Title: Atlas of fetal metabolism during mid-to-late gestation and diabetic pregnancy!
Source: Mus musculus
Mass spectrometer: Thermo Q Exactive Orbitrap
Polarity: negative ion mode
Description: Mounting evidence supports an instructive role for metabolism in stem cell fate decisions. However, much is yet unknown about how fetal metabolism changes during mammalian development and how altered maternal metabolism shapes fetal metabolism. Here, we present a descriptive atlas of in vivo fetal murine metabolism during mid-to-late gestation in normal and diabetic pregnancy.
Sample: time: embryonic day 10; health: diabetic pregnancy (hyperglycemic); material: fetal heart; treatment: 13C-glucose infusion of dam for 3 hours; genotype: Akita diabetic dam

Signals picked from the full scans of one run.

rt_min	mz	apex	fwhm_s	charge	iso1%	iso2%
2.31	451.3037	1.1e5	15	-	-	-
2.36	120.0199	3.1e5	39	-	-	-
2.36	166.9922	1.9e5	280	-	-	-
2.36	221.1018	1.8e5	47	-	-	-
2.36	377.2677	1.4e5	21	-	-	-
2.41	166.0128	3.2e5	42	-	-	-
2.41	108.0201	2.7e5	36	-	-	-
2.41	115.0019	1.8e5	72	-	-	-
2.41	176.0370	1.5e5	33	-	-	-
2.41	76.0298	1.1e5	42	-	-	-
2.46	128.9953	3.6e5	302	-	-	-
2.46	121.0518	3.1e5	36	-	-	-
2.46	188.9848	3.0e5	12	-	-	-
2.46	235.1175	1.6e5	51	-	-	-
2.51	121.0017	2.4e5	42	-	-	-
2.51	121.0793	2.2e5	18	-	-	-
2.51	96.0075	2.1e5	24	-	-	-
2.51	170.9954	1.8e5	147	-	-	-
2.51	120.9567	1.7e5	21	-	-	-
2.51	255.2758	1.5e5	33	-	-	-
2.56	189.0291	2.8e5	51	-	-	-
2.56	121.0988	1.7e5	36	-	-	-
2.56	161.0342	1.4e5	21	-	-	-
2.56	191.0908	1.3e5	69	-	-	-
2.56	217.0703	1.1e5	39	-	-	-
2.61	99.0071	2.5e5	48	-	-	-
2.61	131.0331	2.2e5	57	-	-	-
2.61	125.0337	1.7e5	33	-	-	-
2.61	208.0939	1.5e5	33	-	-	-
2.61	205.0241	1.3e5	33	-	-	-
2.61	152.0336	1.2e5	36	-	-	-
2.66	119.0234	2.4e5	36	-	-	-
2.66	168.0485	1.7e5	238	-	-	-
2.66	187.0594	1.0e5	24	-	-	-
2.71	242.9815	2.3e5	39	-	-	-
2.71	127.0386	2.1e5	42	-	-	-
2.71	147.0647	1.7e5	83	-	-	-
2.71	178.5275	1.2e5	21	-	-	-
2.75	172.0962	3.0e5	61	-	-	-
2.75	162.0294	1.6e5	36	-	-	-
2.75	206.1383	1.6e5	45	-	-	-
2.75	358.0635	1.4e5	24	-	-	-
2.75	340.2015	8.0e4	18	-	-	-
2.75	257.1382	7.0e4	84	-	-	-
2.81	136.0138	3.5e5	30	-	-	-
2.81	88.0469	1.7e5	48	-	-	-
2.81	361.0445	1.5e5	57	-	-	-
2.81	153.9800	1.2e5	37	-	-	-
2.86	171.0646	4.3e5	21	-	-	-
2.86	704.3901	2.2e5	24	1	37	-
2.86	151.0150	2.1e5	46	-	-	-
2.86	137.0339	1.5e5	53	-	-	-
2.86	182.0080	1.2e5	21	-	-	-
2.86	143.0334	1.0e5	34	-	-	-
2.86	116.0785	7.2e4	15	-	-	-
2.86	183.0106	6.7e4	37	-	-	-
2.91	315.1337	1.3e5	58	-	-	-
2.91	255.1894	9.8e4	15	-	-	-
2.91	255.2787	9.7e4	24	-	-	-
2.91	713.3546	6.1e4	15	-	-	-
2.91	244.9633	6.0e4	224	-	-	-
2.91	83.0487	4.8e4	15	-	-	-
2.96	213.0107	2.0e5	46	2	38	-
2.96	185.1104	9.6e4	236	-	-	-
2.96	235.1691	9.1e4	238	-	-	-
2.96	299.2578	7.0e4	18	-	-	-
2.96	259.1540	5.4e4	87	-	-	-
2.96	197.9618	5.4e4	21	-	-	-
3.01	227.0659	2.0e5	40	-	-	-
3.01	445.0760	1.1e5	34	-	-	-
3.01	145.0126	8.9e4	28	-	-	-
3.01	213.1846	7.4e4	24	-	-	-
3.01	271.2268	6.2e4	18	-	-	-
3.01	165.0392	5.9e4	34	-	-	-
3.01	401.1586	5.0e4	25	-	-	-
3.06	98.0231	1.5e5	50	-	-	-
3.06	185.9631	1.2e5	277	-	-	-
3.06	136.0386	9.1e4	34	-	-	-
3.06	204.0651	7.9e4	25	-	-	-
3.06	119.9748	7.0e4	22	-	-	-
3.06	203.0548	5.0e4	34	-	-	-
3.06	325.1060	4.1e4	41	-	-	-
3.06	269.0784	3.9e4	60	-	-	-
3.06	186.0756	3.6e4	75	-	-	-
3.06	254.0790	3.4e4	41	-	-	-
3.06	447.0733	3.2e4	25	-	-	-
3.06	273.1699	2.9e4	25	-	-	-
3.11	436.1124	2.5e5	50	1	20	-
3.11	185.0076	1.6e5	28	-	-	-
3.11	136.9899	7.9e4	31	-	-	-
3.11	182.9539	7.1e4	31	-	-	-
3.11	185.1532	7.0e4	28	-	-	-
3.11	467.1582	6.3e4	22	-	-	-
3.11	233.1019	5.2e4	72	-	-	-
3.11	158.1253	5.2e4	25	-	-	-
3.11	135.9858	4.7e4	16	-	-	-
3.11	135.0185	4.2e4	19	-	-	-
3.11	285.2059	3.6e4	22	-	-	-
3.11	93.0161	3.3e4	211	-	-	-
3.11	199.1325	2.8e4	19	-	-	-
3.16	154.0129	3.4e5	37	-	-	-
3.16	207.0648	2.1e5	34	-	-	-
3.16	231.0037	7.4e4	22	-	-	-
3.16	155.1062	6.8e4	25	-	-	-
3.16	185.1169	3.5e4	97	-	-	-
3.16	215.0456	3.4e4	84	-	-	-
3.16	195.0407	3.3e4	50	-	-	-
3.16	447.1789	2.4e4	22	-	-	-
3.21	139.0133	3.1e5	34	-	-	-
3.21	114.0543	1.4e5	62	-	-	-
3.21	163.0167	9.5e4	41	-	-	-
3.21	137.9389	4.7e4	224	-	-	-
3.21	213.0763	3.7e4	113	-	-	-
3.21	216.1229	2.7e4	41	-	-	-
3.21	114.0287	2.6e4	16	-	-	-
3.21	316.1374	2.0e4	28	-	-	-
3.27	142.9969	2.4e5	16	-	-	-
3.27	132.0107	1.5e5	47	-	-	-
3.27	188.0337	6.5e4	47	-	-	-
3.27	74.0313	4.2e4	54	-	-	-
3.27	189.0391	3.7e4	50	-	-	-
3.27	203.0197	3.7e4	44	-	-	-
3.27	158.0443	3.6e4	94	-	-	-
3.27	173.1169	3.3e4	25	-	-	-
3.27	180.0035	2.4e4	16	-	-	-
3.32	128.0087	1.1e5	22	-	-	-
3.32	180.0286	1.0e5	50	-	-	-
3.32	266.0883	9.5e4	47	-	-	-
3.32	198.0757	9.5e4	59	-	-	-
3.32	128.9400	5.7e4	22	-	-	-
3.32	182.9961	3.3e4	44	-	-	-
3.32	134.0344	2.8e4	16	-	-	-
3.32	86.0231	2.7e4	38	-	-	-
3.32	393.1386	2.0e4	28	-	-	-
3.37	121.0090	3.4e5	16	-	-	-
3.37	90.0172	1.8e5	41	-	-	-
3.37	169.0127	1.1e5	38	-	-	-
3.37	212.0008	6.7e4	25	-	-	-
3.37	259.0131	6.5e4	53	-	-	-
3.37	179.0335	5.8e4	41	-	-	-
3.37	146.0805	4.3e4	47	-	-	-
3.37	262.0660	3.4e4	50	-	-	-
3.37	122.0341	3.0e4	31	-	-	-
3.37	116.0418	2.8e4	38	-	-	-
3.37	136.0058	2.3e4	25	-	-	-
3.37	244.1289	2.3e4	28	-	-	-
3.42	182.0080	2.8e5	16	-	-	-
3.42	177.0753	1.7e5	87	-	-	-
3.42	240.0840	1.4e5	59	-	-	-
3.42	111.0072	1.0e5	22	-	-	-
3.42	281.0977	9.3e4	72	-	-	-
3.42	429.1892	8.6e4	53	-	-	-
3.42	114.0182	7.5e4	41	-	-	-
3.42	88.0388	5.8e4	66	-	-	-
3.42	166.0499	5.7e4	47	-	-	-
3.42	200.0009	5.4e4	31	-	-	-
3.42	135.0904	3.4e4	16	-	-	-
3.42	236.0917	2.9e4	16	-	-	-
3.42	188.0550	2.8e4	57	-	-	-
3.42	215.0661	2.6e4	41	-	-	-
3.42	127.0132	2.2e4	19	-	-	-
3.48	153.0177	4.2e5	28	1	7	-
3.48	185.0111	5.6e4	38	-	-	-
3.48	327.0607	5.1e4	50	-	-	-
3.48	182.0444	4.2e4	47	-	-	-
3.48	116.9268	3.6e4	22	-	-	-
3.48	105.0540	3.3e4	106	-	-	-
3.48	231.0401	3.0e4	41	-	-	-
3.53	130.0493	4.3e5	50	1	7	5
3.53	437.2120	3.0e5	56	1	19	-
3.53	124.9993	2.2e5	47	-	-	-
3.53	164.0007	1.7e5	41	-	-	-
3.53	165.0288	1.0e5	54	-	-	-
3.53	222.0142	5.6e4	66	-	-	-
3.53	184.9665	4.9e4	116	-	-	-
3.53	218.1128	3.8e4	25	-	-	-
3.53	407.0135	3.0e4	13	-	-	-
3.53	299.0883	2.9e4	35	-	-	-
3.53	257.1747	2.1e4	19	-	-	-
3.53	239.5590	2.1e4	32	-	-	-
3.58	194.0479	2.0e5	47	-	-	-
3.58	107.0593	1.0e5	56	-	-	-
3.58	170.0192	1.0e5	29	-	-	-
3.58	163.0260	7.9e4	47	-	-	-
3.58	103.0269	5.7e4	41	-	-	-
3.58	218.0668	4.9e4	60	-	-	-
3.58	133.0506	4.8e4	41	-	-	-
3.58	161.0075	4.7e4	35	-	-	-
3.58	344.1101	3.5e4	38	-	-	-
3.58	126.0181	3.1e4	47	-	-	-
3.58	322.0758	2.9e4	47	-	-	-
3.58	184.9316	2.8e4	148	-	-	-
3.58	182.9736	2.7e4	183	-	-	-
3.63	157.0490	3.2e5	13	-	-	-
3.63	110.9741	3.1e5	25	-	-	-
3.63	256.1180	1.6e5	16	-	-	-
3.63	189.0026	1.5e5	41	-	-	-
3.63	109.0391	5.8e4	56	-	-	-
3.63	214.9867	4.4e4	38	-	-	-
3.63	479.1219	3.9e4	47	-	-	-
